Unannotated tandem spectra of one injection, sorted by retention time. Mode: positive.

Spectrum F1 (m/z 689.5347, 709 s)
strong (>30%): 689.5359
medium (5-30%): 321.2419 447.3105 601.4861 629.4775 686.4431 687.4363
weak (<5%): 293.2090 602.4879 686.8022

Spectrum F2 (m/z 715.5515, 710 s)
strong (>30%): 715.5500
medium (5-30%): 307.2232 461.2871 577.4474 589.4669 599.4666 628.5007 649.5029 713.5320
weak (<5%): 629.4841

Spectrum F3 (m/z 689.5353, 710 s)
strong (>30%): 689.5363
medium (5-30%): 293.2090 307.2239 321.2430 601.4856 629.4812 686.4454 687.4675
weak (<5%): 630.4767 687.1326

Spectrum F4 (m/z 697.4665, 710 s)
strong (>30%): 629.4777 630.4841
medium (5-30%): 293.2103 319.2236 327.2545 409.3279 419.2701 445.2972 613.4823 631.4819

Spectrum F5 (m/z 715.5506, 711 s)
strong (>30%): 715.5509
medium (5-30%): 319.2272 433.2957 649.5034 650.5081 713.5351
weak (<5%): 307.2234 321.2409 589.4754 655.4913

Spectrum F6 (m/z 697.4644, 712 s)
strong (>30%): 629.4791 630.4789
medium (5-30%): 291.1938 293.2086 319.2291 419.2790 563.4657 613.4818 614.4890 631.4783

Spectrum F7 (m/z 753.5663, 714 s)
strong (>30%): 753.5679
medium (5-30%): 173.9879 215.9989 317.2096 437.3613 471.3068 637.4791 639.4901
weak (<5%): 318.2118 638.4747

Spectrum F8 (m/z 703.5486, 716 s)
strong (>30%): 701.5342 703.5516
medium (5-30%): 293.2102 321.2393 613.4815
weak (<5%): 319.2227 409.3307 411.3503 419.2815 615.4962

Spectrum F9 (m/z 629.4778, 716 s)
strong (>30%): 563.4655 629.4760
medium (5-30%): 90.9785 327.2513 519.4406 520.4546 564.4726
weak (<5%): 313.2698

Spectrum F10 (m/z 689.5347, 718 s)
strong (>30%): 689.5338
medium (5-30%): 279.1931 321.2449 369.3051 603.5089 686.4401 686.8077 687.1348 687.4645 687.5226

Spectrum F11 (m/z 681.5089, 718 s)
strong (>30%): 615.5002 681.5086
medium (5-30%): 381.3068 405.3020 571.4919 616.5014 617.4739 678.4470 678.5342 679.5463

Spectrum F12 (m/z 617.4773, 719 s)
strong (>30%): 615.5805 617.4772
medium (5-30%): 313.2370 477.9818 540.0091 615.4962
weak (<5%): 465.3860 479.4100 558.0145 559.5173

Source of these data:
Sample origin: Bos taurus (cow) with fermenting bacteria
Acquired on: maXis
Study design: Metabolite profiling of commercial and homemade yogurts, milk with yogurt culture, and organic milk from a food metabolomics class project. Samples differ by product type and brand, with a few runs of solvent blanks and standards.
Method: C18 reverse phase, positive ESI, maXis Impact
Brand: Horizon
Material: organic milk
Extract: ethanol-water (9:1)
Data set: Sytem wide MS class 2018 Food group 4 milk yogurt
Keywords: yogurt, milk, food, GFOP
